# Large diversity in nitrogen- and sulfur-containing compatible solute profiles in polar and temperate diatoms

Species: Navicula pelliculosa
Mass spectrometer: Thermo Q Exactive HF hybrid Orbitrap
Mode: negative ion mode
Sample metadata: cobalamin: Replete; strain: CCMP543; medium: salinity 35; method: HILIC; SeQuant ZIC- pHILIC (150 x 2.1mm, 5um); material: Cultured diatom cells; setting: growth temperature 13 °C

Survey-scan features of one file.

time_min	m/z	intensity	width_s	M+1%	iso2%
7.23	252.884	1.8e5	32	-	-
7.24	209.959	2.2e5	14	-	-
7.24	60.957	2.0e5	22	-	-
7.24	132.899	1.5e5	41	-	-
7.24	264.737	1.3e5	16	-	-
7.26	180.826	5.9e5	34	-	-
7.26	61.017	5.3e5	8	-	-
7.26	214.081	1.9e5	32	-	-
7.26	91.021	1.1e5	9	-	-
7.26	265.923	9.7e4	7	-	-
7.27	207.961	2.3e5	15	-	-
7.27	115.075	1.5e5	38	-	-
7.27	207.899	1.4e5	19	-	-
7.27	180.813	1.1e5	17	-	-
7.27	64.000	1.1e5	8	-	-
7.27	233.932	9.1e4	7	-	-
7.30	184.822	5.2e5	38	-	-
7.30	221.896	3.2e5	31	-	-
7.30	146.024	8.3e4	9	-	-
7.32	162.840	4.6e5	24	-	-
7.32	218.896	2.2e5	29	-	-
7.32	356.876	1.4e5	24	-	-
7.32	173.828	1.0e5	5	-	-
7.33	145.051	5.2e5	13	-	-
7.33	65.013	4.8e5	6	-	-
7.33	131.035	3.9e5	6	-	-
7.33	82.040	3.9e5	12	-	-
7.33	171.067	3.8e5	7	-	-
7.33	82.029	3.2e5	12	-	-
7.33	105.045	2.9e5	11	-	-
7.33	133.051	2.9e5	20	-	-
7.33	163.062	2.6e5	16	-	-
7.33	159.067	2.5e5	6	-	-
7.33	107.024	2.5e5	10	-	-
7.33	157.051	2.5e5	11	-	-
7.33	150.066	2.3e5	7	-	-
7.33	122.035	2.2e5	6	-	-
7.33	147.067	1.8e5	11	-	-
7.33	110.035	1.6e5	7	-	-
7.33	95.024	1.6e5	8	-	-
7.33	111.019	1.6e5	11	-	-
7.33	216.898	1.3e5	23	-	-
7.33	66.009	1.3e5	11	-	-
7.33	173.082	1.1e5	10	-	-
7.33	256.910	1.0e5	12	-	-
7.37	254.882	2.2e5	25	-	-
7.37	164.011	2.1e5	29	-	-
7.37	257.939	1.2e5	7	-	-
7.37	89.023	1.1e5	58	-	-
7.37	108.019	9.4e4	8	-	-
7.38	60.974	1.2e5	16	-	-
7.38	99.019	1.1e5	9	-	-
7.38	206.163	9.6e4	10	-	-
7.40	60.947	3.1e5	26	-	-
7.40	171.831	2.5e5	32	-	-
7.40	61.036	2.2e5	20	-	-
7.40	220.894	1.4e5	23	-	-
7.40	61.009	1.1e5	19	-	-
7.41	132.056	6.0e5	12	-	-
7.41	189.078	1.7e5	7	-	-
7.41	84.008	1.4e5	26	-	-
7.41	166.008	1.3e5	22	-	-
7.41	129.031	9.0e4	21	-	-
7.43	121.051	3.8e5	7	-	-
7.43	134.035	2.5e5	12	-	-
7.43	175.062	1.6e5	8	-	-
7.43	72.992	1.3e5	7	-	-
7.43	114.019	1.3e5	20	-	-
7.43	91.021	1.1e5	22	-	-
7.43	151.062	1.0e5	22	-	-
7.43	115.039	8.0e4	19	-	-
7.47	169.833	4.8e5	44	-	-
7.47	60.869	3.5e5	10	-	-
7.47	135.894	2.8e5	54	-	-
7.47	194.906	1.3e5	18	-	-
7.49	61.004	3.8e5	5	-	-
7.49	182.930	2.2e5	21	-	-
7.49	154.087	1.4e5	16	-	-
7.49	148.952	6.8e4	7	-	-
7.51	256.094	2.6e5	32	-	-
7.51	165.019	2.3e5	39	-	-
7.51	176.836	1.2e5	21	-	-
7.52	138.874	4.5e5	29	-	-
7.52	61.018	3.9e5	5	-	-
7.52	61.027	2.1e5	33	-	-
7.52	164.035	1.6e5	62	-	-
7.52	196.028	1.2e5	21	-	-
7.52	184.927	1.2e5	24	-	-
7.52	290.007	8.7e4	22	-	-
7.52	117.018	8.0e4	8	-	-
7.52	172.830	7.3e4	11	-	-
7.54	174.839	2.1e5	13	-	-
7.54	227.459	1.4e5	18	-	-
7.54	140.872	1.3e5	39	-	-
7.54	116.892	8.9e4	20	-	-
7.54	173.082	8.1e4	6	-	-
7.55	61.005	1.9e5	5	-	-
7.57	208.934	5.0e5	53	-	-
7.57	157.908	4.7e5	48	-	-
7.57	167.836	3.5e5	46	-	-
